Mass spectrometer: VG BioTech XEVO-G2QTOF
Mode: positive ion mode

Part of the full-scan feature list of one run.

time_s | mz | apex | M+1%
6 | 97.970 | 5.4e1 | -
12 | 97.971 | 1.0e2 | -
13 | 97.967 | 6.7e1 | -
15 | 141.957 | 6.0e1 | -
21 | 97.968 | 9.1e1 | -
34 | 141.955 | 4.3e1 | -
53 | 130.049 | 6.3e2 | -
53 | 84.047 | 3.6e2 | -
80 | 68.996 | 1.3e2 | -
108 | 93.069 | 5.7e1 | -
109 | 121.065 | 2.2e2 | -
111 | 136.059 | 2.2e2 | -
112 | 136.066 | 1.7e2 | -
137 | 120.080 | 1.0e3 | 10
137 | 103.053 | 1.7e2 | -
146 | 220.118 | 2.2e2 | -
147 | 90.054 | 7.6e1 | -
161 | 163.039 | 6.5e2 | -
168 | 188.070 | 2.7e2 | -
168 | 205.095 | 3.2e1 | -
173 | 265.151 | 1.8e2 | -
173 | 177.060 | 1.0e2 | -
184 | 135.043 | 5.1e2 | -
184 | 356.108 | 1.2e2 | -
185 | 355.100 | 3.9e2 | -
185 | 163.038 | 8.4e3 | 13
185 | 145.028 | 1.1e3 | 12
185 | 117.034 | 3.2e2 | -
185 | 89.037 | 1.7e2 | -
186 | 117.029 | 1.5e2 | -
191 | 145.031 | 4.5e1 | -
203 | 163.039 | 1.1e3 | -
210 | 147.043 | 1.8e2 | -
223 | 934.234 | 1.6e2 | -
224 | 932.245 | 4.5e2 | -
235 | 303.051 | 3.0e2 | -
244 | 303.050 | 1.8e3 | 14
245 | 465.101 | 1.4e2 | -
248 | 287.052 | 4.0e2 | -
255 | 303.050 | 2.5e2 | -
269 | 834.276 | 4.3e2 | -
281 | 287.055 | 2.2e2 | -
287 | 689.230 | 1.0e2 | -
287 | 689.248 | 1.6e2 | -
287 | 743.239 | 4.1e1 | -
304 | 509.178 | 3.8e2 | -
304 | 528.194 | 2.0e2 | -
305 | 509.168 | 1.4e2 | -
306 | 527.180 | 1.6e2 | -
315 | 761.257 | 7.7e2 | 52
316 | 511.203 | 8.4e1 | -
318 | 511.203 | 1.2e2 | -
320 | 591.156 | 6.7e2 | -
320 | 592.149 | 2.0e2 | -
321 | 493.182 | 2.3e2 | -
322 | 593.154 | 9.1e1 | -
322 | 475.167 | 7.4e1 | -
330 | 481.192 | 6.2e1 | -
332 | 625.169 | 2.5e2 | -
333 | 499.199 | 1.4e2 | -
333 | 481.185 | 1.3e2 | -
334 | 607.150 | 5.4e1 | -
336 | 608.156 | 2.2e1 | -
342 | 511.195 | 1.4e2 | -
342 | 509.179 | 1.0e2 | -
342 | 529.212 | 1.0e2 | -
352 | 465.197 | 7.4e1 | -
352 | 483.202 | 1.4e3 | 30
398 | 493.185 | 3.0e2 | -
399 | 475.182 | 6.2e1 | -
549 | 520.329 | 8.9e1 | -
682 | 141.963 | 6.2e1 | -
693 | 141.957 | 2.2e2 | -
693 | 97.967 | 6.8e1 | -
699 | 97.972 | 8.4e1 | -
703 | 224.166 | 3.4e2 | -
709 | 141.956 | 3.0e2 | -
709 | 224.165 | 2.1e2 | -
710 | 124.112 | 1.2e2 | -
718 | 141.961 | 3.2e2 | -
721 | 141.955 | 3.4e2 | -
727 | 224.165 | 2.5e2 | -
730 | 124.111 | 2.4e2 | -
732 | 224.161 | 2.3e2 | -
734 | 97.968 | 2.1e2 | -
737 | 224.168 | 1.7e2 | -
738 | 225.164 | 9.1e1 | -
740 | 141.959 | 4.1e2 | -
741 | 182.986 | 9.4e1 | -
742 | 97.964 | 1.7e2 | -
744 | 224.165 | 3.3e2 | -
750 | 141.956 | 3.5e2 | -
751 | 97.969 | 1.5e2 | -
761 | 124.114 | 1.0e2 | -
782 | 97.968 | 1.1e2 | -
807 | 97.971 | 9.4e1 | -
807 | 100.930 | 3.0e1 | -
809 | 97.967 | 1.2e2 | -
813 | 97.970 | 9.3e1 | -
824 | 100.932 | 3.9e1 | -
